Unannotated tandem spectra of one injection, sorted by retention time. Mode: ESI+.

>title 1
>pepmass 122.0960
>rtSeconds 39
|peak_mz|I|
|:-:|:-:|
|106.073|15|
|105.070|100|
|105.045|16|
|104.058|8|
|103.054|71|
|95.049|10|
|81.034|3|
|80.057|3|
|79.055|32|
|77.039|13|

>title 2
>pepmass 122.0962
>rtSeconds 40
|peak_mz|I|
|:-:|:-:|
|106.073|13|
|106.044|3|
|105.070|100|
|105.044|12|
|104.057|9|
|103.054|72|
|95.050|6|
|81.034|3|
|79.054|37|
|77.038|11|

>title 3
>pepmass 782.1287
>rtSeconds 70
|peak_mz|I|
|:-:|:-:|
|623.033|3|
|622.028|21|
|162.112|2|
|161.108|19|
|159.149|6|
|145.084|13|
|144.080|100|
|143.071|1|

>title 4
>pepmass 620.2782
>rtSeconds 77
|peak_mz|I|
|:-:|:-:|
|558.017|36|
|541.010|11|
|540.006|100|
|477.988|39|
|475.995|23|
|455.987|17|
|415.973|13|
|413.976|11|
|393.970|20|
|360.141|11|

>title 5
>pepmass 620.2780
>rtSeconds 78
|peak_mz|I|
|:-:|:-:|
|558.017|35|
|541.008|13|
|540.007|100|
|477.989|37|
|475.995|22|
|455.988|17|
|415.973|13|
|413.977|14|
|393.970|17|
|331.954|12|

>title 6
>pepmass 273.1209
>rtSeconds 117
|peak_mz|I|
|:-:|:-:|
|201.102|10|
|188.071|100|
|171.093|6|
|170.061|12|
|159.090|31|
|146.060|69|
|144.080|19|
|142.068|6|
|132.079|8|
|118.064|19|

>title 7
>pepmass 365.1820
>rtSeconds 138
|peak_mz|I|
|:-:|:-:|
|356.156|20|
|338.145|11|
|281.124|14|
|227.113|50|
|183.146|12|
|136.075|55|
|124.087|100|
|119.050|18|
|91.057|13|
|70.065|8|

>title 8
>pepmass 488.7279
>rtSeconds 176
|peak_mz|I|
|:-:|:-:|
|458.235|15|
|343.209|25|
|288.081|10|
|272.171|9|
|255.145|31|
|243.133|10|
|177.102|13|
|175.118|11|
|121.083|9|
|120.080|100|

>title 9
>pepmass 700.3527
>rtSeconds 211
|peak_mz|I|
|:-:|:-:|
|585.289|11|
|487.220|13|
|486.222|45|
|458.228|9|
|374.138|23|
|373.136|100|
|244.093|47|
|229.119|9|
|216.099|22|
|215.138|9|

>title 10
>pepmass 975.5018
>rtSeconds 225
|peak_mz|I|
|:-:|:-:|
|975.500|91|
|871.451|22|
|870.457|65|
|758.378|40|
|757.373|100|
|740.350|24|
|739.359|20|
|644.288|39|
|516.232|22|
|357.177|21|

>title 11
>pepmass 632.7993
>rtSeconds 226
|peak_mz|I|
|:-:|:-:|
|522.224|20|
|417.143|15|
|276.155|16|
|258.146|15|
|227.176|31|
|216.097|23|
|199.181|100|
|159.092|18|
|129.102|17|
|86.097|59|

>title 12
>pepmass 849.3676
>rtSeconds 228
|peak_mz|I|
|:-:|:-:|
|849.368|22|
|700.317|25|
|587.232|39|
|472.205|24|
|344.149|29|
|343.161|67|
|245.083|13|
|244.093|100|
|229.119|15|
|216.098|28|

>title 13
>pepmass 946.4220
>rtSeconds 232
|peak_mz|I|
|:-:|:-:|
|946.418|60|
|798.371|30|
|797.367|59|
|703.333|20|
|685.287|42|
|684.286|100|
|585.215|26|
|457.158|16|
|441.200|35|
|342.129|57|

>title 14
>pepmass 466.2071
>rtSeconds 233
|peak_mz|I|
|:-:|:-:|
|398.239|5|
|381.214|13|
|273.192|10|
|255.181|8|
|238.072|8|
|210.076|25|
|143.082|5|
|138.027|9|
|137.023|100|
|114.055|5|

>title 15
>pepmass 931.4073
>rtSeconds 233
|peak_mz|I|
|:-:|:-:|
|931.406|100|
|914.399|7|
|913.397|13|
|796.394|14|
|795.389|34|
|778.381|7|
|777.379|13|
|694.341|10|
|558.325|6|
|381.216|7|

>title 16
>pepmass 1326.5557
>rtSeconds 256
|peak_mz|I|
|:-:|:-:|
|1051.449|20|
|905.379|47|
|904.376|89|
|806.302|47|
|805.306|100|
|734.265|56|
|604.228|26|
|603.228|81|
|474.188|42|
|403.145|20|

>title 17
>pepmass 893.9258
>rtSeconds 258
|peak_mz|I|
|:-:|:-:|
|594.298|22|
|593.294|42|
|589.284|11|
|588.774|13|
|512.235|31|
|495.229|20|
|494.225|100|
|411.190|18|
|383.194|32|
|298.105|11|

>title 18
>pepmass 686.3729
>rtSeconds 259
|peak_mz|I|
|:-:|:-:|
|665.352|39|
|448.709|40|
|439.257|84|
|310.213|50|
|227.104|47|
|211.144|100|
|183.149|97|
|171.113|79|
|143.118|91|
|86.097|33|

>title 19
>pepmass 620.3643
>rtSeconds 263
|peak_mz|I|
|:-:|:-:|
|558.019|34|
|541.010|11|
|540.008|100|
|477.991|36|
|475.995|22|
|455.988|18|
|415.970|12|
|413.979|11|
|393.972|17|
|331.954|7|

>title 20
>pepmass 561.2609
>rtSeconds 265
|peak_mz|I|
|:-:|:-:|
|430.163|13|
|318.086|17|
|317.081|100|
|299.070|13|
|289.085|50|
|271.075|22|
|201.123|12|
|184.044|25|
|156.047|28|
|136.073|11|

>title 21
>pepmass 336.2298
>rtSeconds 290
|peak_mz|I|
|:-:|:-:|
|336.231|63|
|292.241|21|
|196.071|10|
|170.093|39|
|153.066|59|
|152.085|11|
|126.104|26|
|109.075|100|
|97.077|15|
|96.069|17|

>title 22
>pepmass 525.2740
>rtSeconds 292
|peak_mz|I|
|:-:|:-:|
|298.128|6|
|297.128|28|
|269.133|15|
|186.039|4|
|185.048|8|
|184.043|100|
|156.049|29|
|129.103|12|
|116.071|4|
|70.066|4|

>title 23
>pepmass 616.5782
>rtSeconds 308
|peak_mz|I|
|:-:|:-:|
|558.020|30|
|540.007|100|
|477.990|37|
|475.992|23|
|331.953|23|
|285.091|24|
|283.076|22|
|235.118|23|
|136.077|65|
|129.102|38|

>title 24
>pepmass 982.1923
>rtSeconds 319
|peak_mz|I|
|:-:|:-:|
|982.193|100|
|977.195|4|
|976.847|5|
|975.851|3|
|736.890|4|
|736.389|8|
|735.888|12|
|629.349|4|
|401.227|3|
|120.080|3|

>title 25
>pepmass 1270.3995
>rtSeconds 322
|peak_mz|I|
|:-:|:-:|
|1268.899|53|
|776.328|25|
|663.289|33|
|662.284|100|
|449.207|28|
|431.194|32|
|378.168|40|
|360.157|31|
|261.091|26|
|120.080|41|

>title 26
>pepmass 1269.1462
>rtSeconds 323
|peak_mz|I|
|:-:|:-:|
|1269.138|39|
|662.287|100|
|431.196|44|
|378.169|43|
|360.156|43|
|315.132|31|
|277.121|35|
|261.091|48|
|259.110|33|
|120.081|70|

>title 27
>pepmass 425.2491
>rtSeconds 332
|peak_mz|I|
|:-:|:-:|
|422.309|10|
|339.222|22|
|338.217|65|
|326.220|12|
|324.203|10|
|276.196|13|
|269.144|23|
|268.139|100|
|222.131|10|
|128.072|15|

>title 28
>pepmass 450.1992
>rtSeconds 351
|peak_mz|I|
|:-:|:-:|
|408.149|46|
|363.146|18|
|362.143|100|
|361.135|12|
|336.128|40|
|292.064|37|
|290.122|55|
|280.066|34|
|266.050|57|
|240.034|21|

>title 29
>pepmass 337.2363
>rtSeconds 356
|peak_mz|I|
|:-:|:-:|
|337.236|3|
|319.074|7|
|318.078|19|
|317.076|100|
|296.258|2|
|284.094|4|
|240.029|6|
|239.028|40|
|172.023|5|
|91.054|6|

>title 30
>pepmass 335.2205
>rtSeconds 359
|peak_mz|I|
|:-:|:-:|
|335.220|19|
|319.078|7|
|318.078|22|
|317.076|100|
|284.096|6|
|240.032|9|
|239.028|54|
|207.185|3|
|172.019|5|
|91.053|4|

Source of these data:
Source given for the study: food metagenome
Acquired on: maXis
Material: turkey
Extract: ethanol
Method: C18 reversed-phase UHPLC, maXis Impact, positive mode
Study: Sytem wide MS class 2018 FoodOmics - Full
